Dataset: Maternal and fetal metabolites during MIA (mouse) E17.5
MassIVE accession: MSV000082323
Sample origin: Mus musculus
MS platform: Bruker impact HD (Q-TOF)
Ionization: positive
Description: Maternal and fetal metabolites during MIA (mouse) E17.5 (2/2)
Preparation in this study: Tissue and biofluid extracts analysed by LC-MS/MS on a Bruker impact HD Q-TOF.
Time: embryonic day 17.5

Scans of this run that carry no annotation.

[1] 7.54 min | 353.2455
mz,intensity
107.0534,9
216.1196,7
223.1382,6
225.2445,4
227.0464,6
249.8463,6
267.8949,6
271.0183,5
274.9800,5
331.2967,10
331.8062,6
332.3095,8
351.2147,6
353.2461,100

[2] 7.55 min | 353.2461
mz,intensity
77.0231,11
82.9449,9
131.0878,7
133.9724,11
157.1026,14
183.0797,11
197.0105,12
230.1445,7
238.9145,9
241.0620,10
287.1426,8
308.8898,10
310.3023,7
337.3128,12
351.1576,7
351.2024,7
351.2757,13
353.2485,100

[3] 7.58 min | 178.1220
mz,intensity
119.0518,17
135.9257,6
136.0383,3
136.9246,3
139.0261,5
144.9573,6
153.9347,6
155.9889,10
160.9638,6
178.1203,100

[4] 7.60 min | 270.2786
mz,intensity
116.9638,11
153.0120,6
153.1274,9
184.9979,15
188.9490,7
194.9881,8
234.0440,10
270.2780,100

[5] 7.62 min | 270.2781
mz,intensity
91.0537,6
119.0836,6
217.9780,6
225.1025,5
227.1504,5
230.1420,6
232.0746,10
233.1689,7
270.2779,100

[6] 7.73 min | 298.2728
mz,intensity
85.1010,17
89.0592,5
100.1199,6
111.0780,8
111.1150,5
117.0929,7
125.0939,6
135.1178,8
153.0479,4
223.2099,6
234.0846,8
234.9291,5
238.0996,9
239.2362,23
240.2375,5
257.2487,100
258.2495,5
275.2529,39

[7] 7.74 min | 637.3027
mz,intensity
82.9437,6
175.0148,7
175.0302,7
239.0432,8
336.9082,6
337.0271,19
339.0104,10
390.9733,7
393.0816,12
440.0869,7
501.1370,8
525.1877,18
581.2430,70
582.2533,29
583.2307,7
584.2462,7
635.3824,7
637.3062,100

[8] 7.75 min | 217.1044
mz,intensity
136.0562,9
173.9546,10
194.9825,8
197.9802,18
199.1299,5
212.9221,10
212.9969,12
217.1041,100

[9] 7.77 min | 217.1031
mz,intensity
111.1188,19
133.9322,9
134.9633,11
148.0607,13
156.8875,8
167.9787,9
176.9587,7
177.0132,9
188.0678,12
192.9051,7
210.8822,9
217.1040,100

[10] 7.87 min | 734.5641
mz,intensity
125.0000,6
184.0727,100
184.1095,4
185.0677,4
214.0668,5
215.0545,4
244.8441,3
252.2536,3
256.0881,3
264.2701,5
274.0937,8
275.1038,3
292.1020,4
532.9166,3
565.1432,3
635.8712,3
732.5583,11
734.5731,35

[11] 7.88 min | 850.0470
mz,intensity
151.0757,6
277.0996,6
298.0858,6
320.9112,10
327.9803,8
344.1421,7
348.9618,8
400.0623,7
454.7613,6
493.7487,6
519.0294,6
543.9512,11
548.9489,7
675.9710,11
738.7958,6
807.9953,100
808.9995,23
850.0472,41

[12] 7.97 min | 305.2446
mz,intensity
83.0894,4
133.9328,5
139.9959,9
148.0578,6
180.9226,6
185.1374,5
210.9713,7
212.2384,5
240.1485,8
243.0332,6
249.1059,3
284.9603,5
302.1636,6
303.1818,5
305.2460,100

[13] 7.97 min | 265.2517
mz,intensity
80.9444,8
83.0523,12
85.0631,8
109.1022,7
111.1041,9
111.1210,6
123.1129,9
127.1134,7
132.0629,8
138.0561,9
149.1317,5
162.0423,7
177.1636,11
209.1935,11
220.8935,5
247.2385,8
265.2495,100

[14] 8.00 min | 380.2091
mz,intensity
145.0152,10
150.9807,13
153.0201,17
174.9888,20
179.0396,15
189.0027,33
191.0074,14
203.0192,9
213.0375,8
217.0346,8
222.1359,11
225.0940,10
321.1883,13
338.3496,8
339.1790,13
357.1931,100
359.1886,24
378.2490,8

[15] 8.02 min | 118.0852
mz,intensity
116.9719,14
117.0650,8
117.9312,6
117.9601,20
118.0859,100

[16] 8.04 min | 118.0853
mz,intensity
86.9470,4
112.9475,4
115.0514,9
118.0865,100

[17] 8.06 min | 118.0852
mz,intensity
78.9296,7
118.0846,100

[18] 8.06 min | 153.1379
mz,intensity
111.0078,9
153.1361,100

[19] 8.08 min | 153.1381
mz,intensity
113.9357,13
125.9647,13
153.1373,100

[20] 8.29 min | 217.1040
mz,intensity
133.9244,11
151.9408,6
173.1308,11
192.9710,6
217.1024,100

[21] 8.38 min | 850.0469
mz,intensity
81.0678,4
103.1191,4
245.9325,4
259.0992,4
321.0647,4
339.8860,4
339.9322,5
523.9476,5
655.9670,6
675.9728,13
731.4251,5
733.6685,4
807.9168,7
808.0041,100
808.9720,6
809.1415,4
832.8569,4
850.0428,17

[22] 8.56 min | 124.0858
mz,intensity
123.0546,30
123.0883,36
123.9581,9
124.0861,100

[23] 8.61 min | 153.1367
mz,intensity
95.0490,8
111.9437,12
116.9697,9
153.1385,100

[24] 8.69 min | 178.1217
mz,intensity
119.0476,9
133.9650,7
135.9265,13
137.9197,7
153.9371,7
156.9891,9
161.0602,9
171.9431,4
178.1205,100

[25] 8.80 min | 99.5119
mz,intensity
78.6005,21
88.0035,65
94.3348,23
97.0081,56
99.5121,100

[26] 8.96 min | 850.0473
mz,intensity
161.0314,7
184.0703,21
207.0854,6
245.9394,13
247.0124,4
308.0993,5
412.9191,4
470.9207,4
563.9628,8
591.0976,5
675.9692,9
695.9797,6
729.3951,4
807.9963,100
808.9858,18
846.5763,4
847.5641,6
850.0457,31

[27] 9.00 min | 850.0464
mz,intensity
184.0730,9
236.9634,17
253.1064,7
299.0103,6
381.9360,7
543.9406,8
564.9632,8
667.5446,7
675.9812,12
693.9999,7
717.0097,6
757.1389,8
767.2361,7
807.9987,100
808.9942,6
809.3446,7
830.5686,7
850.0397,37

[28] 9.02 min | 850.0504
mz,intensity
267.1208,5
285.8294,6
311.0026,8
311.3083,7
401.7309,5
427.0535,6
477.2005,6
504.9722,6
651.5406,8
667.5236,18
675.9468,9
675.9883,21
694.0195,10
807.9050,8
808.0022,100
830.5724,10
846.5703,6
850.0490,21

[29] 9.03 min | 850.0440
mz,intensity
184.0710,32
263.1982,6
267.2732,6
346.7861,5
440.9122,6
446.9292,6
506.4903,5
543.9561,7
651.5262,6
769.4932,7
793.4974,7
807.1920,7
807.8567,6
807.9985,100
809.0129,16
846.7062,5
848.3477,7
850.0372,32

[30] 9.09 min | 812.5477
mz,intensity
131.0308,7
146.9833,7
169.9218,7
181.0946,9
184.0715,100
208.0067,7
341.3033,15
625.5195,8
627.5338,90
628.5413,19
629.5342,20
756.5422,7
764.5240,7
808.5415,6
809.5202,13
809.5653,18
810.5936,14
812.5486,15

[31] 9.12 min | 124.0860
mz,intensity
123.0570,23
123.0875,13
123.9584,4
124.0862,100

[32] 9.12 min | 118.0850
mz,intensity
76.9317,10
102.9596,5
109.0155,6
118.0852,100

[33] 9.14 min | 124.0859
mz,intensity
123.0564,16
123.0903,14
123.1165,5
123.9634,5
124.0404,13
124.0857,100

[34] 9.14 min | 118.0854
mz,intensity
116.9685,9
117.9616,15
117.9815,9
118.0856,100

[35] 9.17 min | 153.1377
mz,intensity
95.0885,5
117.0312,5
126.9687,6
130.9424,8
133.9298,7
143.9767,13
153.1370,100

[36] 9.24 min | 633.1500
mz,intensity
225.0415,7
226.0429,6
233.1736,7
281.0504,8
282.0532,10
285.0124,8
287.0075,12
299.0642,8
300.0755,12
301.0604,11
355.0773,8
356.0777,12
357.0677,27
371.1135,8
372.1004,10
373.0883,15
374.1039,10
633.1469,100

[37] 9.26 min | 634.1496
mz,intensity
168.0601,7
184.8914,8
203.1256,6
225.0648,7
274.0908,8
286.0109,8
297.0858,6
297.9836,7
319.7866,8
332.1219,7
356.1010,7
357.0686,8
372.0970,6
373.0884,11
442.0861,7
630.7579,7
631.6823,8
634.1483,100

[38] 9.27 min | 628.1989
mz,intensity
223.0632,56
225.0466,20
241.0589,10
267.0022,11
285.0105,32
297.0845,16
299.0609,32
300.0626,15
301.0592,12
355.0691,39
356.0644,10
359.0301,15
360.0266,10
371.1009,100
372.1013,25
373.0923,24
445.1202,34
447.1370,10

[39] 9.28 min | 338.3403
mz,intensity
85.1029,14
95.0854,12
97.0673,13
107.0670,10
114.0934,24
121.1014,15
125.0967,15
141.0042,9
177.0863,11
184.1683,10
189.1242,9
242.8471,10
247.2473,17
295.1780,11
321.3261,17
322.2693,9
336.3330,11
338.3428,100

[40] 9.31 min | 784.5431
mz,intensity
146.9873,5
184.0723,100
263.2429,3
269.2233,4
270.2289,4
331.2820,4
339.2900,7
419.2573,4
600.5024,3
603.5455,3
623.4976,3
625.5316,6
643.5306,27
644.5205,5
644.5527,9
723.5002,3
782.5656,22
784.5546,46

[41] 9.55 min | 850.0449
mz,intensity
155.0772,9
184.0708,30
204.0867,8
212.9191,10
214.9276,8
249.9114,8
460.6847,8
526.6993,11
557.6133,9
651.5381,10
652.5324,10
669.5530,9
693.9764,15
725.4894,11
807.9320,20
807.9989,100
843.2568,12
850.0413,52

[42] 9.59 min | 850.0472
mz,intensity
165.9419,8
184.0717,14
319.9344,9
413.2664,14
432.9560,11
503.9470,9
576.2352,8
602.3715,9
618.0038,8
649.5229,9
650.5171,10
668.5325,10
675.9766,18
807.9970,100
809.0020,25
810.0165,15
848.5302,8
850.0511,52

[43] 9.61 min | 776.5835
mz,intensity
124.9988,5
166.0643,3
184.0725,100
185.0801,7
186.0765,2
548.5906,2
591.4457,2
693.9866,3
735.3788,2
773.5338,3
774.6096,5
776.5795,28

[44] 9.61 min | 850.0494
mz,intensity
184.0739,20
212.9133,9
284.8137,7
309.2022,6
411.9382,6
447.7310,7
451.9466,12
480.9883,7
521.4925,6
563.9796,8
635.9590,8
649.5098,8
667.5284,19
675.9842,8
723.5005,6
807.9964,100
809.0017,15
850.0381,30

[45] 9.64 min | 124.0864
mz,intensity
83.0602,4
124.0863,100

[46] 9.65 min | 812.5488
mz,intensity
124.9979,5
133.1023,6
138.0488,4
146.9814,6
184.0729,100
341.3011,9
342.3107,5
375.2701,6
627.5337,41
628.5373,26
629.5513,6
630.5517,7
671.5793,6
808.5483,4
809.3159,4
809.5562,5
810.6030,11
812.5527,27

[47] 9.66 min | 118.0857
mz,intensity
74.9369,6
118.0854,100

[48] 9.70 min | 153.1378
mz,intensity
109.0765,12
125.1029,11
134.8442,9
153.1367,100

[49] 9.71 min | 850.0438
mz,intensity
184.0756,45
248.9858,10
258.9745,12
324.8870,10
339.9344,17
353.2998,11
563.8627,10
649.5123,23
650.5171,20
667.5317,50
675.9739,11
808.0005,100
808.9744,17
810.0004,15
846.4976,12
846.5445,14
846.5965,10
850.0493,26

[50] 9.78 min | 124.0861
mz,intensity
115.9608,6
124.0859,100

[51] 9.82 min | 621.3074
mz,intensity
87.0458,12
147.0164,14
147.1183,16
187.1045,12
223.0534,81
271.2029,28
279.1100,33
280.1144,13
297.1206,20
335.1787,12
453.1197,23
509.1839,40
510.1808,12
565.2397,45
566.2842,15
619.3582,18
619.4028,14
621.3073,100

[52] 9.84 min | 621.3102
mz,intensity
175.0141,15
177.0437,9
223.0542,33
224.0567,24
231.0746,11
241.0543,12
271.2080,14
274.9379,11
279.1117,46
280.1248,13
390.8997,9
453.1135,12
509.1826,72
510.1941,18
565.2485,40
566.2455,12
619.3697,17
621.3141,100

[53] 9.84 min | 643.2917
mz,intensity
133.0836,12
186.0489,8
224.1718,8
232.0742,7
276.1017,10
278.8012,6
321.9552,6
328.7240,7
381.1617,10
400.8251,6
434.9193,8
443.0404,7
558.6400,9
640.3306,10
640.3722,11
640.4163,7
640.9033,15
643.2905,100

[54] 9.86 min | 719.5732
mz,intensity
124.9984,3
146.9803,3
184.0724,100
185.0748,7
337.2832,2
482.3639,2
541.4254,2
683.2330,6
716.5233,3
719.5682,17

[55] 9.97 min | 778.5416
mz,intensity
124.9979,6
184.0729,100
185.0760,4
693.9824,3
774.6030,2
775.6028,5
778.5432,34

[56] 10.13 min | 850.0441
mz,intensity
119.0833,5
184.0732,53
185.0741,7
299.9226,5
385.2725,7
506.4796,9
532.6728,5
563.9678,7
651.5250,6
655.9702,5
675.9812,6
801.4117,8
808.0033,100
808.0740,5
809.0231,12
810.0143,9
846.1164,5
850.0493,20

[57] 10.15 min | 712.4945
mz,intensity
85.1006,4
184.0747,9
186.0876,5
203.1269,5
217.1529,5
285.2405,18
290.0565,5
330.2863,5
569.6071,6
571.4717,100
572.4271,5
572.4780,43
573.4749,5
642.9287,7
654.5250,5
678.5026,5
709.9932,5
712.4932,38

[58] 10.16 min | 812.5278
mz,intensity
131.0864,5
146.9792,4
171.1167,4
184.0724,48
225.1634,4
341.3073,8
361.2786,4
362.2798,4
385.2726,11
627.5341,56
628.5359,28
629.5396,9
671.5031,85
672.5065,35
673.5021,9
751.5239,6
810.6028,11
812.5265,100

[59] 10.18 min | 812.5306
mz,intensity
93.0718,6
146.9800,5
148.1161,5
173.0201,5
184.0724,100
185.0761,6
341.3063,20
386.2754,6
627.5359,62
628.5386,38
629.5519,17
630.5469,8
671.5049,38
672.5068,20
673.5056,8
809.5958,5
810.6251,9
812.5270,56

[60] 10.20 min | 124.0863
mz,intensity
123.0548,11
123.0915,7
123.9644,3
124.0850,100
